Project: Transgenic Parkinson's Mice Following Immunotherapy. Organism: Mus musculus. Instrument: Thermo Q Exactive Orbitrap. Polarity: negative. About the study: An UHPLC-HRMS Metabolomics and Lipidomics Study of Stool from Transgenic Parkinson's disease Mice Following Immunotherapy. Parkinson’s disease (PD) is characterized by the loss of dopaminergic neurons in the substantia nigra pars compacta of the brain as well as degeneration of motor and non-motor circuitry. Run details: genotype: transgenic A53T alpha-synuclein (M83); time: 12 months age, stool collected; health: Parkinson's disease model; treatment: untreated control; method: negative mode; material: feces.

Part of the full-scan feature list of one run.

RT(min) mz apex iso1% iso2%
3.19 384.976 1.7e4 - -
3.19 520.857 1.6e4 - -
3.19 248.989 1.5e4 - -
3.20 212.903 3.4e4 - -
3.20 226.990 1.7e4 - -
3.20 455.251 1.3e4 - -
3.21 249.005 3.0e4 - -
3.21 741.864 1.3e4 - -
3.22 930.841 1.5e4 - -
3.23 384.851 1.9e4 - -
3.24 918.805 1.8e4 - -
3.24 384.895 1.6e4 - -
3.24 212.894 1.4e4 - -
3.25 650.367 1.7e4 - -
3.25 1036.800 1.6e4 - -
3.25 786.919 1.3e4 - -
3.25 735.797 1.3e4 - -
3.25 971.751 1.3e4 - -
3.26 248.925 2.2e4 - -
3.26 248.994 2.0e4 - -
3.26 212.882 2.0e4 - -
3.26 1156.735 1.3e4 - -
3.27 596.893 2.5e4 - -
3.27 385.021 2.0e4 - -
3.27 1042.816 1.8e4 - -
3.27 384.880 1.3e4 - -
3.27 1596.677 1.3e4 - -
3.27 381.923 1.3e4 - -
3.28 248.920 3.8e4 - -
3.28 384.857 2.8e4 - -
3.28 212.878 2.5e4 - -
3.29 1196.774 1.3e4 - -
3.29 1252.728 1.5e4 - -
3.29 299.920 1.3e4 - -
3.30 1110.739 2.0e4 - -
3.30 248.982 2.0e4 - -
3.30 384.976 1.5e4 - -
3.30 675.785 1.5e4 - -
3.30 212.928 1.4e4 - -
3.30 1056.795 1.3e4 - -
